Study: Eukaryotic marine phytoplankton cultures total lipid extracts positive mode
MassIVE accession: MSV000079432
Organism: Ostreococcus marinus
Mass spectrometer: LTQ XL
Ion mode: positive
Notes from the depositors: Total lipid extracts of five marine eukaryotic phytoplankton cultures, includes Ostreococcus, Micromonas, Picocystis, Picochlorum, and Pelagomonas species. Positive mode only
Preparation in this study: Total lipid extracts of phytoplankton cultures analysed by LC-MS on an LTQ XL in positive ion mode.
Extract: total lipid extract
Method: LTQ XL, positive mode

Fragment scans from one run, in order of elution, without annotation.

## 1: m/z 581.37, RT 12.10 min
mz 213.1066 intens 20.0; mz 305.1951 intens 32.3; mz 331.2733 intens 23.2; mz 333.2995 intens 33.0;
mz 471.4258 intens 33.1; mz 489.3825 intens 87.5; mz 490.4285 intens 31.5; mz 507.3494 intens 19.5;
mz 563.4014 intens 100.0; mz 564.4523 intens 75.0

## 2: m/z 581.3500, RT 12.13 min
mz 305.1553 intens 14.5; mz 331.3207 intens 15.5; mz 333.2968 intens 29.0; mz 335.2246 intens 21.6;
mz 471.3459 intens 30.1; mz 489.3448 intens 56.0; mz 490.3916 intens 12.9; mz 507.4069 intens 15.8;
mz 563.3809 intens 100.0; mz 564.4190 intens 18.5

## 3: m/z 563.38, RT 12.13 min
mz 309.3218 intens 9.2; mz 361.2139 intens 10.3; mz 425.3771 intens 7.2; mz 453.4178 intens 7.3;
mz 471.2800 intens 59.0; mz 479.2853 intens 10.1; mz 489.3915 intens 100.0; mz 490.4273 intens 10.1;
mz 507.4023 intens 27.6; mz 545.4205 intens 15.4

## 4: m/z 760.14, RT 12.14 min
mz 241.1543 intens 4.6; mz 305.2422 intens 30.7; mz 333.2076 intens 59.0; mz 335.2536 intens 8.5;
mz 471.3896 intens 7.0; mz 489.3904 intens 11.8; mz 563.4266 intens 16.2; mz 581.3539 intens 100.0;
mz 725.2472 intens 15.3

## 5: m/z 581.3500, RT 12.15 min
mz 241.2415 intens 25.5; mz 259.1330 intens 18.4; mz 305.1826 intens 21.6; mz 333.2734 intens 37.5;
mz 335.2709 intens 17.9; mz 351.0820 intens 11.9; mz 471.4077 intens 40.4; mz 489.3354 intens 75.6;
mz 507.3544 intens 18.7; mz 563.3338 intens 100.0

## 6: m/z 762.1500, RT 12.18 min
mz 305.1942 intens 35.6; mz 333.1721 intens 72.2; mz 334.2051 intens 18.6; mz 335.2100 intens 10.1;
mz 489.3288 intens 9.3; mz 563.3863 intens 15.1; mz 581.3461 intens 100.0; mz 582.4059 intens 49.0;
mz 725.3506 intens 16.0; mz 726.3727 intens 8.3

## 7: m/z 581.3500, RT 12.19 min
mz 241.1686 intens 21.7; mz 305.2185 intens 28.8; mz 333.2349 intens 45.5; mz 335.2629 intens 21.4;
mz 471.3021 intens 31.9; mz 489.3390 intens 92.7; mz 490.3106 intens 30.3; mz 507.2825 intens 21.3;
mz 563.3869 intens 100.0; mz 564.4574 intens 25.6

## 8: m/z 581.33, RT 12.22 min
mz 231.1897 intens 10.9; mz 305.2720 intens 11.9; mz 331.1953 intens 13.4; mz 333.2611 intens 27.6;
mz 335.1622 intens 21.1; mz 471.3314 intens 22.1; mz 489.3771 intens 56.6; mz 507.4391 intens 11.6;
mz 563.3528 intens 100.0; mz 564.4771 intens 11.5

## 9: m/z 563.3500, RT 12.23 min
mz 265.2189 intens 7.4; mz 305.1412 intens 10.1; mz 333.2066 intens 12.7; mz 453.4622 intens 10.5;
mz 471.3984 intens 72.6; mz 472.3311 intens 8.1; mz 489.4113 intens 100.0; mz 490.3672 intens 8.0;
mz 507.3867 intens 38.5; mz 545.3664 intens 21.4

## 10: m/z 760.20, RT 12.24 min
mz 305.1556 intens 33.5; mz 333.1951 intens 61.9; mz 335.3019 intens 10.5; mz 471.3329 intens 6.1;
mz 489.4121 intens 10.3; mz 563.3694 intens 16.6; mz 581.3230 intens 100.0; mz 725.3187 intens 17.4

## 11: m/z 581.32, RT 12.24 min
mz 231.1600 intens 17.5; mz 241.2013 intens 19.8; mz 305.1859 intens 19.0; mz 333.2211 intens 38.3;
mz 335.1781 intens 20.3; mz 351.2449 intens 15.7; mz 471.3047 intens 34.7; mz 489.4267 intens 89.0;
mz 507.4877 intens 22.6; mz 563.4643 intens 100.0

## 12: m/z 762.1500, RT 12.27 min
mz 305.1908 intens 40.9; mz 306.2167 intens 8.7; mz 333.2112 intens 71.6; mz 334.2269 intens 17.1;
mz 335.3262 intens 11.4; mz 489.3438 intens 10.9; mz 563.3708 intens 17.5; mz 581.3654 intens 100.0;
mz 582.3704 intens 45.2; mz 725.3077 intens 19.9

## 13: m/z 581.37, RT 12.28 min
mz 241.1945 intens 20.4; mz 305.2328 intens 27.5; mz 333.2052 intens 42.5; mz 335.3068 intens 25.0;
mz 471.3821 intens 33.3; mz 489.3362 intens 58.7; mz 490.3634 intens 25.4; mz 507.3601 intens 20.0;
mz 563.3480 intens 100.0; mz 564.4752 intens 40.7

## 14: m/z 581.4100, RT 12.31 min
mz 241.1445 intens 12.8; mz 305.1917 intens 13.9; mz 331.2015 intens 13.8; mz 333.2187 intens 32.8;
mz 335.2883 intens 19.5; mz 471.3191 intens 22.5; mz 489.3514 intens 55.1; mz 507.2712 intens 14.7;
mz 563.3621 intens 100.0; mz 564.2987 intens 20.6

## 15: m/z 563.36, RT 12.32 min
mz 241.1883 intens 10.0; mz 303.2934 intens 9.1; mz 305.2434 intens 8.9; mz 335.2227 intens 10.7;
mz 453.3162 intens 10.4; mz 471.3539 intens 66.3; mz 489.3422 intens 100.0; mz 490.3499 intens 10.8;
mz 507.3572 intens 44.5; mz 545.5078 intens 24.3

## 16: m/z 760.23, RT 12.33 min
mz 241.2982 intens 4.6; mz 305.1497 intens 35.9; mz 333.1884 intens 62.4; mz 335.2078 intens 8.4;
mz 471.3105 intens 6.3; mz 489.3313 intens 11.6; mz 563.4521 intens 15.8; mz 581.2920 intens 100.0;
mz 725.4960 intens 13.0

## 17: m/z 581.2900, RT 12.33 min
mz 213.1281 intens 17.1; mz 231.1978 intens 19.2; mz 241.1682 intens 22.4; mz 305.2064 intens 32.0;
mz 333.3235 intens 41.4; mz 335.3034 intens 27.3; mz 471.3775 intens 45.4; mz 489.4259 intens 76.3;
mz 507.4451 intens 27.0; mz 563.4236 intens 100.0

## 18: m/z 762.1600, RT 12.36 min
mz 305.2132 intens 33.9; mz 333.2092 intens 67.0; mz 334.2315 intens 12.8; mz 335.2462 intens 8.8;
mz 489.3301 intens 9.6; mz 563.4335 intens 16.1; mz 581.3501 intens 100.0; mz 582.3631 intens 31.7;
mz 725.3389 intens 21.8; mz 743.2578 intens 8.1

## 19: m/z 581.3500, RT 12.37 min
mz 231.2264 intens 23.1; mz 305.2772 intens 35.7; mz 307.2671 intens 21.5; mz 333.2592 intens 40.2;
mz 471.3868 intens 50.5; mz 489.3207 intens 100.0; mz 490.4683 intens 23.0; mz 507.4261 intens 23.0;
mz 563.3385 intens 96.1; mz 564.4203 intens 48.5

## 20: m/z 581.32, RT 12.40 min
mz 231.2116 intens 10.6; mz 241.1872 intens 10.6; mz 305.2481 intens 11.6; mz 331.2300 intens 12.0;
mz 333.2677 intens 24.0; mz 335.2105 intens 20.0; mz 471.3639 intens 22.5; mz 489.3896 intens 49.6;
mz 563.3665 intens 100.0; mz 564.4569 intens 13.3

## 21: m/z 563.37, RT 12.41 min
mz 307.3021 intens 7.6; mz 317.1562 intens 8.2; mz 387.3298 intens 10.0; mz 461.4438 intens 9.7;
mz 471.2766 intens 69.9; mz 472.2490 intens 7.6; mz 489.3381 intens 100.0; mz 490.2798 intens 15.4;
mz 507.4548 intens 43.3; mz 545.4903 intens 26.7

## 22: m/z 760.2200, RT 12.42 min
mz 305.2452 intens 36.1; mz 331.2360 intens 4.2; mz 333.2182 intens 63.0; mz 335.2667 intens 10.0;
mz 471.3170 intens 6.0; mz 489.4016 intens 10.3; mz 563.3056 intens 17.5; mz 581.3933 intens 100.0;
mz 725.3397 intens 18.4; mz 743.2513 intens 4.3

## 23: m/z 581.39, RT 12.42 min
mz 241.1938 intens 21.1; mz 305.2575 intens 19.9; mz 307.2206 intens 14.2; mz 331.3130 intens 21.3;
mz 333.2200 intens 27.1; mz 335.3310 intens 26.2; mz 471.3893 intens 39.9; mz 489.4195 intens 86.0;
mz 507.2878 intens 18.7; mz 563.3475 intens 100.0

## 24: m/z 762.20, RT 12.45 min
mz 305.1542 intens 40.2; mz 333.1908 intens 74.2; mz 334.2233 intens 23.1; mz 335.2041 intens 11.2;
mz 489.3165 intens 12.0; mz 563.3775 intens 17.1; mz 581.3666 intens 100.0; mz 582.3876 intens 62.0;
mz 725.3308 intens 21.4; mz 726.4101 intens 12.7

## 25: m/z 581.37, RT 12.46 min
mz 231.1535 intens 19.4; mz 241.1454 intens 21.2; mz 305.2363 intens 16.6; mz 333.1382 intens 32.4;
mz 471.3421 intens 37.2; mz 489.2858 intens 76.2; mz 490.3245 intens 27.7; mz 507.4086 intens 25.0;
mz 563.3712 intens 100.0; mz 564.4240 intens 27.1

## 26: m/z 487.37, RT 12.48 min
mz 162.8245 intens 15.6; mz 227.2677 intens 37.9; mz 287.2220 intens 16.1; mz 376.3269 intens 16.3;
mz 376.9703 intens 21.4; mz 412.4688 intens 17.0; mz 417.2223 intens 17.7; mz 444.0696 intens 47.5;
mz 468.3396 intens 27.2; mz 469.2155 intens 100.0

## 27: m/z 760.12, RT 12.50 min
mz 305.1903 intens 41.2; mz 331.1964 intens 9.6; mz 333.2063 intens 60.3; mz 335.3142 intens 7.9;
mz 489.4178 intens 9.4; mz 563.4422 intens 13.0; mz 579.3582 intens 8.2; mz 581.2485 intens 100.0;
mz 725.3571 intens 13.8; mz 742.9984 intens 6.1

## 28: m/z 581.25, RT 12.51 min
mz 241.2318 intens 21.5; mz 305.0988 intens 21.3; mz 307.3136 intens 15.5; mz 331.2575 intens 15.7;
mz 333.1724 intens 54.6; mz 335.2158 intens 24.4; mz 471.3928 intens 43.4; mz 489.4157 intens 90.7;
mz 507.4365 intens 21.7; mz 563.3548 intens 100.0

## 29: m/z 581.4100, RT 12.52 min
mz 241.1326 intens 12.4; mz 305.1989 intens 17.1; mz 331.2786 intens 13.1; mz 333.2934 intens 30.5;
mz 335.2493 intens 20.2; mz 471.3617 intens 22.8; mz 489.3166 intens 51.1; mz 507.2482 intens 15.9;
mz 563.3605 intens 100.0; mz 564.4583 intens 13.8

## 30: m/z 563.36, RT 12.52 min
mz 305.1780 intens 15.6; mz 333.3375 intens 10.3; mz 453.3426 intens 13.2; mz 470.3783 intens 7.7;
mz 471.3217 intens 51.2; mz 472.3479 intens 11.7; mz 489.3434 intens 100.0; mz 490.3055 intens 17.5;
mz 507.2812 intens 40.7; mz 545.4402 intens 19.9
